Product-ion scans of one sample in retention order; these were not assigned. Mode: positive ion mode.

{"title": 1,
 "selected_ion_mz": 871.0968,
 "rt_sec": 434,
 "mass_to_charge": [871.096, 868.621, 868.128, 700.431, 310.280, 309.280, 281.247, 255.229, 205.140, 117.088],
 "height": [1000, 372, 223, 60, 127, 405, 412, 226, 74, 117]}

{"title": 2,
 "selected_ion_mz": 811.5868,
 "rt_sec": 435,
 "mass_to_charge": [811.585, 808.608, 438.802, 284.266, 283.263, 256.232, 255.234, 177.113, 115.107, 89.053],
 "height": [594, 161, 135, 206, 1000, 276, 927, 156, 159, 151]}

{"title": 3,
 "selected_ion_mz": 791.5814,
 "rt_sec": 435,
 "mass_to_charge": [788.202, 284.265, 283.265, 255.232, 195.149, 177.107, 137.102, 133.081, 117.085, 108.083],
 "height": [238, 238, 1000, 983, 204, 199, 177, 174, 269, 168]}

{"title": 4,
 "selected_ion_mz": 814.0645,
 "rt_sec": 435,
 "mass_to_charge": [814.065, 812.084, 811.592, 811.085, 333.189, 284.264, 283.264, 255.234, 133.084, 89.056],
 "height": [1000, 197, 295, 306, 34, 52, 102, 174, 40, 31]}

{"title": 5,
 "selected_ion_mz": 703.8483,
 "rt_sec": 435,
 "mass_to_charge": [365.136, 291.214, 233.176, 175.132, 166.126, 157.114, 137.103, 117.088, 115.072, 99.077],
 "height": [517, 202, 686, 1000, 353, 212, 297, 737, 340, 440]}

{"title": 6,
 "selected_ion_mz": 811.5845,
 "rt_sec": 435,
 "mass_to_charge": [809.587, 809.113, 395.681, 289.169, 284.269, 283.265, 255.231, 243.177, 89.059, 85.097],
 "height": [185, 236, 143, 169, 204, 1000, 812, 153, 150, 150]}

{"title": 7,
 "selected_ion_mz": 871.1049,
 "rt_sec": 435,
 "mass_to_charge": [871.098, 869.124, 868.617, 868.109, 310.283, 309.280, 300.233, 282.250, 281.247, 177.111],
 "height": [1000, 369, 273, 506, 110, 415, 103, 143, 629, 248]}

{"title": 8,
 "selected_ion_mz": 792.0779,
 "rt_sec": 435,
 "mass_to_charge": [790.080, 789.061, 284.269, 283.263, 256.237, 255.233, 233.175, 177.109, 117.083, 115.075],
 "height": [203, 459, 157, 1000, 243, 998, 289, 199, 256, 166]}

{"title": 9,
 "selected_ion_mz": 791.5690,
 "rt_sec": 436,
 "mass_to_charge": [789.561, 789.075, 284.267, 283.263, 255.234, 221.137, 175.129, 137.103, 117.087, 87.039],
 "height": [276, 191, 198, 411, 1000, 174, 172, 185, 242, 148]}

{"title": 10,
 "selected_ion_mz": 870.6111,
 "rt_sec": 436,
 "mass_to_charge": [868.615, 868.130, 310.280, 309.276, 282.251, 281.248, 255.231, 133.083, 117.088, 89.058],
 "height": [319, 313, 105, 431, 97, 1000, 103, 257, 287, 156]}

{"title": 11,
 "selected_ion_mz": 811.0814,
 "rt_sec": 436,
 "mass_to_charge": [811.084, 809.508, 809.113, 780.542, 284.267, 283.261, 273.187, 256.236, 255.231, 177.114],
 "height": [660, 165, 192, 127, 232, 951, 124, 208, 1000, 192]}

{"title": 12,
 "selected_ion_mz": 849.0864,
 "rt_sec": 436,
 "mass_to_charge": [849.089, 847.121, 846.593, 846.106, 310.286, 309.280, 281.252, 255.233, 133.082, 117.090],
 "height": [1000, 128, 206, 289, 95, 463, 236, 139, 86, 95]}

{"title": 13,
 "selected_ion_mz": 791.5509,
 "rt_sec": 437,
 "mass_to_charge": [791.550, 789.572, 789.077, 283.263, 256.237, 255.232, 215.146, 175.130, 117.088, 89.055],
 "height": [1000, 495, 401, 479, 174, 849, 102, 125, 122, 121]}

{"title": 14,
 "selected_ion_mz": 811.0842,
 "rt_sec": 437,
 "mass_to_charge": [811.077, 808.614, 807.624, 807.190, 283.263, 269.246, 256.239, 255.233, 101.092, 89.054],
 "height": [610, 215, 124, 137, 775, 122, 175, 1000, 134, 132]}

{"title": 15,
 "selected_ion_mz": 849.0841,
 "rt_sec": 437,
 "mass_to_charge": [849.087, 847.109, 846.613, 846.099, 310.280, 309.281, 283.272, 281.249, 255.230, 175.129],
 "height": [1000, 135, 210, 180, 177, 181, 78, 237, 116, 69]}

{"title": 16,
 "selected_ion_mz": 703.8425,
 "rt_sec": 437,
 "mass_to_charge": [365.138, 291.216, 233.174, 175.132, 166.126, 157.119, 137.103, 117.087, 115.072, 87.038],
 "height": [961, 429, 673, 924, 458, 416, 696, 1000, 628, 395]}

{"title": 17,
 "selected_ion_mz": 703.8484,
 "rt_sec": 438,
 "mass_to_charge": [365.136, 291.218, 233.174, 175.131, 166.127, 137.103, 117.087, 115.072, 108.082, 87.038],
 "height": [542, 521, 572, 1000, 312, 452, 828, 409, 537, 324]}

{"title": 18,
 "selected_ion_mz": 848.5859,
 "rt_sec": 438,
 "mass_to_charge": [848.580, 846.597, 846.100, 310.286, 309.277, 282.247, 281.247, 177.108, 176.132, 133.083],
 "height": [1000, 232, 334, 104, 237, 81, 198, 58, 60, 118]}

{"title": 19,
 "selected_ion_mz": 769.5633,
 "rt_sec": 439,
 "mass_to_charge": [769.554, 767.550, 765.202, 284.268, 283.260, 255.229, 175.132, 133.083, 117.087, 108.082],
 "height": [461, 197, 197, 321, 1000, 994, 306, 685, 242, 227]}

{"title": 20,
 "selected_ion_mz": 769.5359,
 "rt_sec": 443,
 "mass_to_charge": [769.536, 767.560, 767.065, 737.502, 283.264, 255.235, 233.172, 173.155, 117.086, 89.055],
 "height": [1000, 227, 161, 48, 86, 123, 47, 55, 67, 45]}

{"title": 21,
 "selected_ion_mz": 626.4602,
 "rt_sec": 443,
 "mass_to_charge": [624.032, 623.030, 291.938, 245.933, 195.147, 175.130, 137.103, 117.086, 115.074, 108.081],
 "height": [254, 1000, 66, 61, 67, 215, 91, 111, 70, 72]}

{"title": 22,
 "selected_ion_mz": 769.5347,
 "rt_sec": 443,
 "mass_to_charge": [769.538, 767.639, 767.577, 767.058, 283.264, 255.234, 233.170, 175.130, 166.124, 117.089],
 "height": [1000, 49, 148, 160, 85, 198, 53, 47, 35, 48]}

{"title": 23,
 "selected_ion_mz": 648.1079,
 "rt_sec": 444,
 "mass_to_charge": [648.104, 621.408, 338.108, 337.104, 233.143, 175.129, 174.069, 108.080, 99.075, 87.039],
 "height": [529, 48, 144, 1000, 35, 40, 35, 51, 69, 32]}

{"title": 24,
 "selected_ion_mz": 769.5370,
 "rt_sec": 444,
 "mass_to_charge": [769.535, 767.564, 767.058, 283.262, 256.232, 255.229, 233.174, 214.156, 173.154, 117.085],
 "height": [1000, 148, 151, 31, 32, 60, 49, 38, 57, 36]}

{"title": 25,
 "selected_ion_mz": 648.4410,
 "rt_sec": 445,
 "mass_to_charge": [648.438, 621.419, 563.370, 467.299, 390.246, 345.242, 338.112, 337.106, 307.123, 233.171],
 "height": [533, 37, 32, 29, 30, 31, 113, 1000, 30, 45]}

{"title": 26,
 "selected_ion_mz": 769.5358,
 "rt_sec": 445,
 "mass_to_charge": [769.537, 767.558, 767.511, 767.058, 255.232, 175.133, 157.119, 137.103, 115.107, 115.071],
 "height": [1000, 120, 51, 111, 87, 40, 33, 39, 62, 33]}

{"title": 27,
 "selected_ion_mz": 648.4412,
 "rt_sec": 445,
 "mass_to_charge": [648.440, 646.787, 339.111, 338.107, 337.106, 332.214, 273.180, 267.176, 233.171, 166.125],
 "height": [552, 26, 24, 181, 1000, 28, 26, 25, 40, 44]}

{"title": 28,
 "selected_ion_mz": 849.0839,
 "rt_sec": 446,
 "mass_to_charge": [849.085, 846.599, 846.102, 770.041, 769.528, 737.500, 309.283, 282.249, 281.247, 157.114],
 "height": [1000, 121, 102, 63, 77, 33, 29, 36, 215, 33]}

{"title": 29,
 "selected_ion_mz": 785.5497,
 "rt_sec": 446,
 "mass_to_charge": [785.548, 783.871, 783.538, 783.068, 782.862, 725.835, 505.338, 333.189, 309.281, 283.257],
 "height": [1000, 247, 340, 86, 44, 33, 34, 35, 96, 40]}

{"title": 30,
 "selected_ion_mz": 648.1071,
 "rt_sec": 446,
 "mass_to_charge": [648.108, 645.134, 389.256, 350.908, 338.107, 337.103, 290.157, 175.127, 166.126, 117.087],
 "height": [999, 23, 21, 22, 90, 1000, 29, 32, 22, 47]}

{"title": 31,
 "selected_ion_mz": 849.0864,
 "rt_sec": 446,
 "mass_to_charge": [849.085, 847.158, 847.109, 846.898, 846.605, 846.101, 770.038, 769.545, 546.363, 281.248],
 "height": [1000, 27, 27, 26, 80, 45, 45, 51, 32, 112]}

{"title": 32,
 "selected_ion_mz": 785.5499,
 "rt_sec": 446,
 "mass_to_charge": [785.548, 783.868, 783.541, 783.065, 737.506, 726.160, 309.282, 255.232, 117.087, 81.025],
 "height": [1000, 221, 191, 111, 35, 52, 66, 75, 38, 41]}

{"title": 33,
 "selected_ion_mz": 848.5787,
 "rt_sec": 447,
 "mass_to_charge": [848.582, 846.621, 846.109, 770.033, 769.543, 377.201, 351.702, 281.249, 255.232, 237.034],
 "height": [1000, 79, 87, 27, 60, 23, 20, 145, 20, 29]}

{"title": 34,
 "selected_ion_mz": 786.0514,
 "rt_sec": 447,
 "mass_to_charge": [786.051, 784.541, 784.199, 784.062, 783.869, 783.538, 783.061, 782.552, 627.399, 445.232],
 "height": [1000, 135, 128, 46, 315, 243, 31, 47, 34, 31]}

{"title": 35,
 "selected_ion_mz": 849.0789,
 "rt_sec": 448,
 "mass_to_charge": [849.086, 847.122, 846.603, 846.103, 770.040, 769.537, 764.882, 310.209, 281.253, 196.170],
 "height": [1000, 41, 86, 73, 25, 21, 14, 21, 34, 14]}

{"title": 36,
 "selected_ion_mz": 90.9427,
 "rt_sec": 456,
 "mass_to_charge": [90.943, 89.006, 88.000, 87.000, 79.011],
 "height": [324, 121, 383, 1000, 94]}

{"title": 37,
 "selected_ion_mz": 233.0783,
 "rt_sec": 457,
 "mass_to_charge": [233.075, 221.114, 217.950, 209.064, 207.055, 192.976, 160.991, 155.976, 139.881, 102.945],
 "height": [1000, 133, 84, 319, 99, 77, 89, 64, 89, 64]}

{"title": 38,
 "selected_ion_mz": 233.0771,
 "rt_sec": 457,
 "mass_to_charge": [233.075, 227.958, 218.064, 209.062, 197.005, 192.986, 178.999, 135.087, 132.965, 117.093],
 "height": [1000, 88, 99, 311, 115, 93, 96, 82, 80, 82]}

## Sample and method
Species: Homo sapiens
MS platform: maXis
Sample: clinical group: healthy; material: skin
Project: DrugMetabolism
